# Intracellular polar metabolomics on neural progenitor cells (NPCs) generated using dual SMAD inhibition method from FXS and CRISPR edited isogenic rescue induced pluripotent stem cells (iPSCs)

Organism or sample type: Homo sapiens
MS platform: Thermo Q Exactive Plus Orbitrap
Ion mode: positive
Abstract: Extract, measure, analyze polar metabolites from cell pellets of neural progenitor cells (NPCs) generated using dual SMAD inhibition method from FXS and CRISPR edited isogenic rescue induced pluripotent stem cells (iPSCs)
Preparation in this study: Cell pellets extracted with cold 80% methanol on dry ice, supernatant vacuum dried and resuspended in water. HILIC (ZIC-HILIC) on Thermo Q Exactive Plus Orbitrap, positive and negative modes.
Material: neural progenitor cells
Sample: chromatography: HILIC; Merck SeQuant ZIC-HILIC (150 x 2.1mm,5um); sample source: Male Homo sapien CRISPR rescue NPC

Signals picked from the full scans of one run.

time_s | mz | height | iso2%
10 | 113.107 | 1.5e6 | -
19 | 114.066 | 1.0e6 | -
23 | 88.076 | 4.3e6 | -
23 | 74.097 | 2.2e6 | -
27 | 125.071 | 2.5e6 | -
37 | 125.071 | 2.5e6 | -
37 | 113.108 | 2.1e6 | -
39 | 74.097 | 2.3e6 | -
39 | 90.092 | 1.2e6 | -
40 | 145.133 | 8.6e5 | -
44 | 131.118 | 1.1e6 | -
46 | 88.076 | 4.6e6 | -
47 | 130.159 | 1.2e7 | -
54 | 125.071 | 2.5e6 | -
54 | 131.118 | 1.1e6 | -
57 | 104.107 | 8.6e6 | -
61 | 88.076 | 4.3e6 | -
61 | 127.123 | 3.2e6 | -
64 | 113.107 | 2.1e6 | -
67 | 104.071 | 1.2e6 | -
71 | 74.097 | 2.2e6 | -
74 | 113.107 | 2.5e6 | -
74 | 145.133 | 1.2e6 | -
79 | 114.066 | 1.6e6 | -
80 | 124.087 | 4.1e6 | -
80 | 147.113 | 1.1e6 | -
81 | 118.086 | 1.9e7 | -
81 | 125.071 | 2.7e6 | -
81 | 90.092 | 2.0e6 | -
81 | 131.118 | 1.2e6 | -
83 | 88.076 | 4.7e6 | -
90 | 104.071 | 1.3e6 | -
90 | 148.097 | 8.4e5 | -
94 | 104.107 | 8.8e6 | -
94 | 74.097 | 2.5e6 | -
94 | 237.196 | 1.0e6 | -
97 | 88.076 | 4.5e6 | -
97 | 125.071 | 2.6e6 | -
100 | 127.123 | 4.2e6 | -
100 | 104.071 | 1.4e6 | -
103 | 122.081 | 9.8e6 | -
106 | 339.289 | 7.7e6 | 3
106 | 792.574 | 1.2e6 | -
106 | 337.273 | 8.4e5 | -
107 | 577.519 | 1.8e6 | -
107 | 840.574 | 1.1e6 | -
107 | 603.534 | 1.0e6 | -
109 | 788.543 | 2.2e6 | -
109 | 627.534 | 2.0e6 | -
109 | 790.558 | 1.6e6 | -
109 | 904.589 | 1.1e6 | -
109 | 625.518 | 1.0e6 | -
109 | 629.550 | 9.7e5 | -
110 | 663.453 | 2.5e6 | 14
110 | 750.542 | 1.8e6 | -
110 | 430.380 | 1.8e6 | -
110 | 766.536 | 1.7e6 | -
110 | 768.552 | 1.5e6 | 28
110 | 724.527 | 1.3e6 | -
110 | 752.558 | 1.2e6 | -
110 | 680.480 | 1.2e6 | -
110 | 936.652 | 1.0e6 | -
110 | 958.665 | 9.8e5 | -
110 | 914.639 | 9.7e5 | -
110 | 892.626 | 8.4e5 | -
111 | 810.599 | 4.3e6 | -
111 | 808.584 | 3.1e6 | -
111 | 744.553 | 2.9e6 | -
111 | 870.613 | 9.2e5 | -
111 | 838.630 | 8.6e5 | -
111 | 716.522 | 8.6e5 | -
113 | 760.584 | 5.8e7 | 12
113 | 786.599 | 3.3e7 | 22
113 | 758.568 | 2.4e7 | -
113 | 784.584 | 9.1e6 | -
113 | 782.568 | 3.6e6 | -
113 | 812.614 | 3.3e6 | -
113 | 84.509 | 2.9e6 | -
113 | 756.553 | 2.7e6 | -
113 | 814.630 | 1.8e6 | 15
113 | 87.400 | 1.6e6 | -
113 | 84.620 | 1.3e6 | -
113 | 744.589 | 1.2e6 | -
113 | 84.285 | 1.2e6 | -
114 | 732.553 | 2.5e7 | 28
114 | 746.605 | 2.9e6 | 14
116 | 730.537 | 4.7e6 | -
117 | 706.537 | 4.0e6 | 11
117 | 789.618 | 2.8e6 | -
117 | 393.285 | 2.6e6 | -
117 | 704.522 | 1.8e6 | -
117 | 376.259 | 1.7e6 | -
117 | 184.073 | 1.6e6 | -
117 | 718.574 | 1.2e6 | -
117 | 81.394 | 1.2e6 | -
117 | 356.279 | 8.4e5 | -
120 | 387.180 | 1.5e7 | 4
120 | 404.206 | 5.0e6 | -
120 | 105.070 | 2.4e6 | -
120 | 267.122 | 1.2e6 | -
